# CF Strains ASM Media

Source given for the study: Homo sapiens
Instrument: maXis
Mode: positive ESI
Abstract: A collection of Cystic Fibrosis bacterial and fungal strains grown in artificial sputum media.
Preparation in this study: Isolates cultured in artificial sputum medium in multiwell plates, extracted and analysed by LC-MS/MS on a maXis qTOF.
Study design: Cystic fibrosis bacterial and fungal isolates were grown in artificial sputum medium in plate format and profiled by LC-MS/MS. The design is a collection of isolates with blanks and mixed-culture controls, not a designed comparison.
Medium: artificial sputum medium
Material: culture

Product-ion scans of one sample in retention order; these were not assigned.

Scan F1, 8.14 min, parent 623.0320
115.0858|390 169.0077|541 235.1985|376 250.2573|513 250.9716|411 252.2676|349 264.2675|438 293.2426|369 311.2526|431 330.0267|534 331.9527|349 338.1398|500 395.9907|589 416.7583|500 435.3315|500 466.2549|349 475.9928|376 477.9951|479 485.8139|335 540.0080|999 563.3598|431 589.1595|390

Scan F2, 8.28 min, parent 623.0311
89.0570|134 118.0864|177 149.0266|163 153.0551|141 176.0597|117 198.8592|139 265.2455|146 265.2714|125 292.2901|134 293.1471|139 295.1552|168 296.1224|115 313.1561|125 363.6648|129 481.3833|120 540.0175|230 581.9489|134 604.6022|125 605.6049|371 619.4586|153 620.4336|120 623.0243|999

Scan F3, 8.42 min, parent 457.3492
103.0375|116 129.0775|116 133.0623|110 144.0818|132 181.0881|128 184.0749|103 191.1125|130 192.0948|148 210.0917|128 219.2333|105 245.1515|103 261.1306|116 280.2203|121 315.2245|103 342.2314|160 357.1514|119 378.3069|187 382.3476|132 383.3481|119 438.3394|123 455.0641|116 457.3492|999

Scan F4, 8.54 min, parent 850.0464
140.0679|105 144.0649|115 184.0730|548 185.0780|222 189.0954|105 198.9658|113 204.0844|123 205.0912|113 303.1418|107 318.0117|99 339.3361|149 366.1392|183 421.2667|111 478.3723|119 571.0955|145 575.5076|133 591.5336|115 664.1711|101 782.3565|115 782.6456|109 807.9988|999 809.0125|268

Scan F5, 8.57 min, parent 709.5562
165.1663|44 184.0371|39 184.0719|239 241.0665|42 252.2391|50 284.3382|40 323.6693|40 351.2598|69 353.2672|388 353.3448|47 354.2739|96 355.3767|44 360.2196|41 368.3294|47 379.2805|999 380.0199|40 380.2834|232 425.2130|50 438.3935|48 451.2599|48 594.1734|40 706.5999|55

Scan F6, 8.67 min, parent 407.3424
86.0919|77 124.9973|86 137.1008|93 147.1207|77 155.0983|95 165.0106|115 166.0720|108 175.0406|139 181.1391|81 182.0851|262 184.0707|339 195.0936|123 201.0181|92 264.2645|227 292.2292|119 308.2231|137 310.2996|93 335.2393|126 337.2086|88 405.2413|106 405.3534|86 407.3402|999

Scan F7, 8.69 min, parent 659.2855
105.0672|80 186.0734|113 257.1310|92 286.3060|80 297.1155|78 317.1227|92 325.2665|86 386.7066|95 391.1561|105 416.2229|81 436.4190|78 439.2099|117 471.1136|78 518.4151|88 522.4647|114 551.3214|91 554.3798|80 578.0620|86 581.2781|81 582.2427|108 607.3823|83 659.2858|999

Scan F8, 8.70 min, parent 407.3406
82.0621|65 85.1006|55 96.0787|65 124.9999|65 147.1158|70 163.1213|76 172.9089|51 181.0133|56 182.0818|107 184.0719|233 196.1050|80 260.2321|90 264.2642|122 265.2718|81 294.3159|90 295.1691|64 335.1638|65 360.2274|52 376.7180|53 399.1141|50 405.3153|56 407.3407|999

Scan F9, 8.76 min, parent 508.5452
83.0882|86 93.0708|92 125.0934|68 132.0782|76 184.0696|65 201.1590|81 253.2031|65 256.2641|110 257.2646|79 270.3104|65 282.3041|75 284.2974|152 285.2953|121 305.1736|62 326.3430|72 354.3659|76 396.8181|69 398.3917|61 431.9416|67 493.5339|66 506.5130|62 508.5435|999

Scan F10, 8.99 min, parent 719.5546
62.8977|35 95.0837|35 96.0865|39 148.1205|35 149.1287|32 174.1475|40 180.0998|36 184.0736|999 185.0770|94 186.0772|46 207.1346|38 239.2379|77 247.2422|76 265.2588|38 282.2740|54 419.2782|33 575.5023|182 576.5065|67 577.5190|502 578.5231|155 579.5207|47 588.4747|36

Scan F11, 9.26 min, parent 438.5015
111.0237|144 116.0454|134 123.0828|94 123.1180|127 153.9936|118 161.1319|167 186.1819|167 186.2226|106 200.2044|132 215.0826|148 227.1534|144 242.2440|118 242.2750|71 312.0528|85 342.1360|139 347.2140|101 365.2096|78 366.3159|73 379.2184|111 391.2741|108 436.3993|186 438.5034|999

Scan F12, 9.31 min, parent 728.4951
117.0912|213 135.1157|100 164.0061|104 175.1332|132 184.0742|999 186.1193|122 203.1289|105 371.1675|105 390.2014|107 392.3168|132 399.7856|125 585.4557|111 587.4666|209 587.5381|147 589.5064|139 589.5522|98 590.5031|193 590.5498|109 591.5261|130 661.4388|105 669.4844|105 686.4319|120

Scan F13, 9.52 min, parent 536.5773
97.1004|220 117.0884|183 123.1079|156 140.0632|165 163.1136|177 175.1404|168 199.0107|153 217.0900|168 223.1327|168 226.2165|177 252.2549|217 256.2644|275 281.3128|205 282.2782|440 283.0324|168 299.3027|205 311.2937|174 319.3033|174 337.0842|156 458.4969|177 494.5233|159 536.5757|999

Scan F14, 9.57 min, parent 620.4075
99.0414|280 126.0556|305 144.0745|315 153.0822|340 166.0899|315 175.0984|399 188.1044|359 221.1418|433 223.1357|468 232.1357|325 252.2676|300 264.2678|999 265.1712|325 265.2713|413 311.2912|369 333.2023|310 341.3091|310 362.2524|295 371.1826|276 397.7768|285 605.6324|413 617.5204|320

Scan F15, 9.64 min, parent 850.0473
139.0745|118 184.0744|290 185.0702|149 186.0842|111 287.1103|111 364.8258|130 409.3329|116 445.1537|126 467.2769|114 494.5720|124 532.5404|135 560.4713|116 570.5684|116 577.5075|194 635.9631|133 661.6136|128 662.6198|135 782.5713|147 794.6086|128 808.0073|999 809.0089|196 850.0596|122

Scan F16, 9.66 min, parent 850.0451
117.0927|80 124.0837|96 146.9759|80 184.0721|296 203.1316|97 205.0854|112 234.1814|81 249.9963|83 253.1460|99 255.1583|87 264.2655|96 270.1860|83 291.0476|83 322.0050|97 423.4031|94 521.2066|135 522.5916|103 575.5028|86 618.5388|83 685.0079|83 808.0017|999 808.9993|145

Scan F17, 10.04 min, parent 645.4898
118.0712|131 127.1470|129 136.0297|113 157.1220|158 206.1400|140 239.2366|107 262.2399|129 264.2730|214 282.2737|136 293.1879|138 336.3363|120 433.3179|113 469.3157|131 494.5098|156 504.3986|116 559.4926|138 565.2578|136 600.4938|109 602.4390|129 626.4042|118 643.5090|196 645.4866|999

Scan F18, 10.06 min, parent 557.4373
98.9840|63 109.1008|85 110.1018|82 122.0922|63 133.0838|78 205.0826|89 215.1408|67 284.0834|75 300.3586|78 311.3026|63 338.3626|67 401.8028|66 413.4129|82 476.3006|72 477.1556|91 515.3214|110 515.3867|97 517.3220|68 518.3966|66 536.5893|81 554.6508|89 557.4350|999

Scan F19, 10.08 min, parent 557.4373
117.0927|86 127.1090|92 178.1390|124 190.0972|76 209.1995|79 223.0987|70 226.2046|89 227.1084|80 275.1886|76 275.2908|121 312.3161|85 315.3163|82 321.3206|70 401.2175|73 457.2846|74 459.4125|82 524.4019|70 540.4228|89 553.6450|80 554.5808|83 555.4493|76 557.4369|999

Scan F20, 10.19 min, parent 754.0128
87.0435|216 99.0810|38 115.0880|36 117.0905|51 145.0841|100 146.0857|36 146.9803|82 171.0944|38 184.0739|999 200.1197|215 203.1256|92 229.1447|126 233.1738|71 258.1598|36 261.1686|89 287.1832|49 287.6866|38 316.2014|46 319.2103|46 613.5460|37 752.5047|54 754.0214|101

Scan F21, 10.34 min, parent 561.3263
134.9308|105 270.3200|97 280.2636|96 281.2948|193 282.2785|686 299.3047|288 307.1084|209 309.3239|205 310.3093|999 327.3460|126 363.1710|189 364.1811|102 366.0912|99 415.2176|99 419.2336|292 419.2924|110 475.3001|115 539.5313|153 549.8442|97 559.3725|377 559.5141|519 561.3246|349

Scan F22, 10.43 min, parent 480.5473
137.0589|93 159.1572|119 210.2358|110 242.2805|119 254.2812|289 256.2571|252 256.2975|110 258.2808|108 263.2680|97 282.3340|122 283.1462|93 312.3232|88 336.3584|97 338.3044|95 348.3668|95 352.3480|115 366.4033|90 420.2148|88 421.1951|142 461.5027|90 464.5193|163 480.5463|999

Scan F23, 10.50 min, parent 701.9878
99.0810|40 157.1234|77 159.8224|47 184.0727|999 185.0758|57 186.1304|41 195.1430|42 206.1413|138 215.1611|41 216.1685|42 229.1380|46 270.6993|46 273.2104|77 288.1859|39 302.2186|43 585.3926|55 587.5733|42 605.5429|82 643.5277|53 698.4620|44 698.9594|42 699.4539|55

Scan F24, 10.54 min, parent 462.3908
164.0366|164 195.1320|131 201.0322|230 217.1897|277 306.2754|183 338.0632|150 341.1440|145 343.2215|150 348.1815|183 396.1215|145 418.3345|169 420.2761|150 420.3412|699 421.2425|155 421.3420|347 422.3447|192 459.3361|310 459.4143|211 459.4724|281 460.2141|211 460.4657|211 462.3853|999

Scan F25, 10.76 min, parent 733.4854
102.0953|118 115.0743|134 116.1246|119 157.1221|449 177.1215|125 184.0750|999 185.0741|114 206.1403|112 215.1613|194 216.1947|112 235.1711|116 293.1949|109 353.2253|105 381.2028|110 559.5023|110 591.5172|112 617.5057|136 619.5181|118 676.6264|110 678.5875|105 731.5061|163 733.4858|264

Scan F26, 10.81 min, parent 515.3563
98.0666|105 102.0894|133 153.0700|156 173.0737|147 175.1563|112 256.2613|124 275.2745|163 283.2602|96 308.8377|101 318.7860|99 364.8109|110 381.8007|115 402.3215|117 404.3815|103 409.2367|103 411.2055|154 426.8029|140 469.3173|131 512.5062|135 513.3811|119 513.5613|105 515.3571|999

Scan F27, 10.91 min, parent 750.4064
87.0455|132 97.1004|146 105.1080|130 123.1137|130 184.0723|353 276.2701|140 428.1697|150 438.4979|134 495.3152|155 510.4172|130 538.4932|194 546.4983|127 606.5501|203 679.6085|134 689.4327|130 709.3760|999 709.5044|134 710.3864|500 710.4849|176 711.3784|694 712.3826|171 736.5762|130

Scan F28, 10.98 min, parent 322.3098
93.9647|55 97.0518|279 98.0651|77 106.0640|75 110.0614|116 111.0662|83 124.0750|41 133.1427|76 140.0469|54 152.1075|33 182.1813|55 220.1027|100 222.1926|48 248.8194|63 256.2903|48 263.0941|46 283.2301|65 283.9833|47 289.9435|37 292.2633|53 305.1737|63 322.3113|999

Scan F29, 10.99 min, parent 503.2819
120.0800|140 158.9693|140 200.0667|115 200.1089|124 240.2681|131 242.2906|144 268.2965|140 282.2675|117 284.2748|140 323.0871|135 357.1819|128 387.1331|112 399.2335|110 411.2701|117 457.2728|119 458.2718|137 484.3215|154 500.5069|128 500.5673|124 501.3431|174 501.3810|151 503.2773|999

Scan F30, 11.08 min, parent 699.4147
89.0591|58 115.9642|55 184.0760|201 185.0799|55 199.1121|56 208.0285|49 217.2106|50 233.2095|69 264.2616|59 345.6532|54 361.1605|61 467.5530|72 520.4955|52 532.2802|51 601.3580|57 604.5404|73 605.5721|53 621.7330|50 637.5295|68 650.3874|51 696.4822|57 699.4156|999

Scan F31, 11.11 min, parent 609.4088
87.0445|534 115.0753|727 117.0906|553 127.1069|514 175.1327|582 233.1727|504 259.2487|718 261.1674|640 266.8865|495 282.2772|514 299.3092|553 321.2460|524 327.3350|873 329.3088|601 389.2401|621 458.7996|660 604.8867|534 606.4985|524 607.3417|631 607.4435|999 607.4855|660 607.5726|534

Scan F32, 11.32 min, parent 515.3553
99.1148|109 107.0881|155 135.0003|116 187.1436|111 217.1167|99 224.1557|120 237.8434|118 255.2890|120 319.1476|109 335.1278|120 341.2692|145 374.2764|99 397.0919|101 416.3614|97 466.5476|124 469.3103|149 470.3509|116 512.3777|105 512.5127|109 512.5577|105 513.3771|151 515.3582|999

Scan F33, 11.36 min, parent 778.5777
86.0938|56 99.0771|51 131.0318|64 146.9803|104 157.1200|66 164.0061|53 184.0743|52 267.0944|53 417.2295|52 575.5016|69 576.5023|61 589.3482|60 597.4832|172 597.5340|65 599.5022|95 693.9928|73 721.4802|155 722.4788|116 723.4923|77 740.4226|55 764.6608|51 778.5790|999

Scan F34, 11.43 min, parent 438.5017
122.0309|68 148.9831|117 221.1094|132 242.2844|83 248.2960|136 270.3137|98 270.9645|92 286.3061|75 326.2964|96 332.7628|81 374.2030|124 383.2201|111 391.1445|57 392.3327|79 398.4276|66 399.2056|128 419.1604|51 436.4111|100 438.5012|999

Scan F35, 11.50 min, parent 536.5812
86.0643|371 119.9515|389 203.0553|371 223.0824|377 239.0925|364 254.3115|345 263.2456|352 270.3126|722 281.2999|364 282.2781|999 282.3105|879 283.2810|509 284.2944|509 285.3061|345 294.3092|415 299.3080|923 326.3251|389 375.1495|358 399.2572|371 492.5513|402 523.2012|415 534.5618|408

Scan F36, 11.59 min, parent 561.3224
88.0432|122 111.1138|129 178.9067|134 182.1625|162 264.2647|137 265.2652|129 282.2844|122 306.1711|124 322.3122|137 333.1726|124 339.2815|117 368.7740|117 474.5112|137 498.4880|147 515.3223|234 515.4054|132 517.3116|159 541.2415|129 558.5486|119 559.3244|211 559.3796|999 559.5189|838

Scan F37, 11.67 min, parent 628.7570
117.1057|378 157.1000|688 157.1216|614 159.0820|378 175.1313|452 186.1223|533 263.1747|351 352.2952|398 369.3130|770 370.2981|351 448.3093|351 466.8005|398 467.3117|358 561.3710|344 586.4341|405 591.4879|425 625.5480|999 626.3354|452 626.5538|884 626.6649|594 626.9136|506 627.0172|338

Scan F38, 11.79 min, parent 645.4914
113.1303|116 135.0140|149 175.1274|132 237.1814|114 247.1071|130 262.2552|125 264.2948|125 265.2731|114 279.1601|153 291.2379|118 373.2845|128 405.2093|128 439.3059|135 576.4908|604 577.5004|235 579.3868|123 587.0533|137 588.0459|130 608.4212|999 609.4196|112 643.3677|207 643.5045|184

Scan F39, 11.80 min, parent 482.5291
131.0319|95 142.0845|101 200.1990|113 228.2305|129 230.2410|152 253.9821|119 254.2795|162 255.2924|136 256.2651|144 257.2652|107 282.2877|111 282.3231|103 284.2885|97 285.2680|132 288.9900|103 302.1533|113 317.1444|144 416.0045|117 438.5150|97 480.4232|119 480.5485|999 482.5298|329

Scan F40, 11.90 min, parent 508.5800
82.9923|80 132.0830|51 135.1182|42 141.0888|45 155.0143|37 226.2499|46 228.1892|42 242.2919|57 254.2816|67 255.2478|40 256.2587|74 256.3023|38 258.2738|37 268.2981|52 270.3271|43 271.3282|38 283.3208|43 381.3394|39 436.3990|41 445.1588|39 447.3087|47 508.5815|999

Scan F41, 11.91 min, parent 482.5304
85.0989|78 184.2102|93 219.0749|57 226.2544|107 238.2514|61 240.2684|71 251.7979|70 254.2766|88 256.3078|68 258.2770|139 286.3166|67 289.0881|64 298.3508|71 299.1926|70 311.3514|57 326.1532|65 341.2840|88 464.5210|86 465.5179|186 479.1868|71 480.5479|999 482.5302|303

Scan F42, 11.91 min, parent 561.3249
118.0910|94 269.3149|91 282.2711|115 336.1476|82 411.3310|110 457.2792|229 473.2612|117 487.9730|159 490.2807|150 503.2800|98 515.3190|82 519.1902|119 521.2759|101 528.2291|94 553.5994|115 555.5936|94 556.6014|96 558.3756|101 559.3803|833 559.5173|180 559.5947|234 561.3221|999

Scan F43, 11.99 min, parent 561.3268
101.8646|142 126.9680|123 199.0306|136 200.9478|115 216.9322|173 242.2814|136 250.2576|118 280.2706|115 285.8355|136 308.2966|131 312.3306|150 433.1698|121 479.0950|129 493.0222|139 508.1208|150 515.3261|197 516.3269|121 523.5836|150 559.3802|999 559.4594|155 559.5127|372 561.3202|517

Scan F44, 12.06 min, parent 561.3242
101.0737|134 135.1111|116 140.0705|93 162.0139|120 164.1157|146 191.1431|114 256.2299|89 267.2732|102 286.3163|126 299.1443|171 300.9968|128 336.9789|104 370.8538|114 515.3922|89 516.3268|97 522.5698|104 533.9321|87 558.4081|112 558.5913|102 559.3779|396 559.5140|315 561.3232|999

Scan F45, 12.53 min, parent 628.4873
95.0914|84 115.0868|204 124.1192|86 124.9289|79 150.1353|67 167.0828|85 175.1457|80 196.8657|76 221.1211|71 283.3135|89 342.3234|85 351.2946|108 369.3130|135 387.3245|68 415.2704|81 560.4998|999 561.4996|372 586.4078|86 607.6028|70 625.6422|99 626.3089|116 626.5333|79

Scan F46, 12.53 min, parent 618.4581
169.0465|144 184.8876|112 200.8546|166 219.2128|129 262.2498|132 284.2947|175 290.0143|144 310.3065|122 332.3239|117 338.3263|163 457.2635|122 477.9900|249 480.9324|117 489.2859|119 558.3887|136 560.5074|999 561.4966|261 562.4991|261 573.3495|124 576.3618|161 616.5920|122 616.6619|117

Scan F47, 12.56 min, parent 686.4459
131.0363|136 169.0956|103 216.9203|119 261.1726|123 264.9609|134 283.2601|108 315.2847|123 417.2456|121 445.4140|110 475.2734|147 483.4205|123 487.9283|105 557.1025|149 560.5005|999 561.4449|140 561.5065|303 669.7364|151 683.5629|108 683.7396|112 684.4312|112 684.5222|105 684.6030|103

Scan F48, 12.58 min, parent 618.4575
80.9488|167 82.9433|95 88.0488|113 110.1082|87 184.8876|95 240.0985|97 324.3243|104 346.0999|100 354.9423|111 476.1447|124 560.5007|999 560.8103|84 561.5013|303 561.5779|106 562.5082|91 573.3661|110 574.3306|87 577.3309|108 594.8959|102 613.2605|113 615.5762|169 616.5731|189

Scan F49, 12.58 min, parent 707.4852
87.0537|127 116.0389|120 176.9445|107 184.0709|140 292.2903|127 326.2100|210 337.2230|101 361.3488|103 510.5609|172 539.2544|122 549.3784|101 561.5073|202 562.5067|122 607.3939|107 639.2208|150 639.4953|999 639.5808|103 640.5009|122 641.4932|174 646.0034|120 704.9737|172 705.6208|133

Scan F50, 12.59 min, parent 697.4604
80.9454|70 229.1049|87 242.2816|78 255.1521|108 306.2996|89 311.3157|73 313.9694|76 323.2762|97 359.1981|84 360.3179|75 366.1674|95 430.2905|108 560.4998|999 561.5082|293 561.5887|81 562.5024|139 563.5298|128 599.5010|83 633.4843|76 639.4884|203 640.5233|109 695.4688|73

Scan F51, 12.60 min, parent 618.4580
80.9459|123 121.0622|100 229.1171|128 255.2348|93 326.9179|93 388.2211|98 437.2335|100 445.2798|98 458.0462|107 477.9772|102 506.7548|102 515.3061|88 536.8754|135 540.0192|95 560.4976|999 561.5059|377 562.4953|210 563.3320|100 573.3568|151 589.4784|126 615.4977|105 616.5643|98

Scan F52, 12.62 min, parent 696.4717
80.9477|119 87.0465|142 99.0810|164 105.0693|159 117.0928|123 168.0324|142 203.8577|135 279.1801|142 311.2879|166 321.2033|130 359.2135|178 430.6991|135 437.3375|116 485.2056|123 560.5018|845 561.5078|999 561.5736|138 636.5153|157 639.4961|259 640.4970|173 693.4787|140 694.6342|216

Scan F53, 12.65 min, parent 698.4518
87.0463|150 90.9752|113 147.0870|97 184.0724|130 203.1346|122 233.1698|97 265.8678|110 407.3329|99 427.2244|115 560.3777|113 560.5021|999 561.5026|645 562.5159|115 576.5340|97 599.5015|188 631.5201|177 639.4888|345 641.4969|133 655.0284|128 694.6332|157 695.6357|102 696.6511|179

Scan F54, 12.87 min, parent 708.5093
337.2924|54 349.2095|57 401.7393|54 439.2072|114 475.1346|57 495.2641|576 496.2672|289 502.0356|57 551.3271|999 552.3298|314 553.3345|155 607.3895|884 608.3924|647 609.4021|113 625.0373|59 639.4936|187 640.4980|225 641.4995|166 663.0806|58 663.4518|716 664.4558|424 665.4631|139

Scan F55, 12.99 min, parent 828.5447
62.9640|102 124.0899|72 165.1126|150 166.0976|999 167.0992|115 168.1123|107 197.1365|98 203.1261|75 213.1223|108 230.7448|87 264.2678|121 265.2102|78 266.2824|77 292.8617|78 430.7610|74 610.3698|75 630.6278|111 645.4684|84 660.5037|74 686.4350|89 765.5185|80 825.3098|80

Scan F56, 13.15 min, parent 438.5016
133.0854|101 176.8494|103 186.2200|74 187.2250|84 230.2498|99 236.1600|88 239.1417|92 262.2242|103 270.3137|90 313.0088|135 321.1747|112 339.2668|86 340.0508|101 350.6935|93 378.9593|50 380.3691|97 402.3135|76 424.9675|57 428.9270|76 436.3829|95 436.4441|82 438.5036|999

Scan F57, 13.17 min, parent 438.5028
88.1253|74 96.9341|93 107.9641|81 176.0678|61 184.8851|113 199.8193|67 214.2518|71 221.0503|67 242.8571|60 261.1631|67 262.0730|83 270.3170|53 301.2140|36 302.1808|51 310.9513|39 312.2251|72 349.1949|62 401.2417|76 409.4821|62 422.3490|58 438.5025|999

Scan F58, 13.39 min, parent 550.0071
70.9553|165 115.9608|999 117.9584|368 131.9205|158 133.9696|455 184.9437|158 202.1100|156 222.9545|154 264.2654|181 318.7813|158 345.0687|177 377.3932|186 415.9915|184 425.9961|163 471.0023|195 471.9765|168 473.4782|188 505.2696|163 509.4830|363 509.9836|156 526.9898|154 527.9867|218

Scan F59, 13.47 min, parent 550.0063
74.9327|129 94.8608|129 113.9653|242 115.9598|999 131.9722|201 133.9258|135 166.9411|318 184.9459|143 356.8658|129 359.9743|147 397.9629|145 433.4793|153 441.0862|151 450.4704|127 454.4662|129 471.9764|129 493.4716|145 509.4829|250 509.9891|272 518.5006|153 518.9805|129 526.5159|157

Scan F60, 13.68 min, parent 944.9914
200.1620|219 217.0986|245 220.0404|245 267.1297|234 310.9438|291 487.9453|260 578.3864|271 639.5621|224 656.3558|286 678.6596|245 682.2738|234 686.6683|323 738.0812|271 746.7472|323 769.5816|255 782.7453|276 783.0178|338 797.4289|443 810.7484|239 819.8468|349 870.9803|239 945.0029|999

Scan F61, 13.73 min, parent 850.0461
221.0795|74 222.0855|159 313.9303|90 414.8447|101 478.9156|77 486.8130|85 507.8374|91 512.7229|93 562.7272|82 583.4792|80 601.3074|79 606.9848|128 633.4836|90 646.7425|101 725.3589|101 736.7855|90 807.3275|87 807.9984|999 808.9998|360 809.0794|79 811.6994|118 850.0491|167

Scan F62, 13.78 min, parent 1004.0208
83.0210|101 134.9999|108 136.0598|120 157.0848|196 229.1106|122 269.1901|92 464.9076|111 535.6270|134 599.4370|132 652.6788|141 669.0924|127 671.1147|108 724.6523|101 766.8981|97 786.7990|94 872.9229|101 910.0933|99 943.9909|999 944.1011|127 945.0001|200 945.9916|203 995.7336|165

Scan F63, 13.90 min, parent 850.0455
157.0947|90 217.1132|94 281.0525|86 331.2191|134 368.4184|90 407.3321|101 476.1831|83 503.7110|81 522.8502|88 536.7914|83 566.7092|92 622.7326|74 664.3856|74 672.8769|74 700.8040|79 736.8123|81 743.2039|88 772.2359|120 807.9063|106 807.9990|999 808.9943|420 810.0049|81
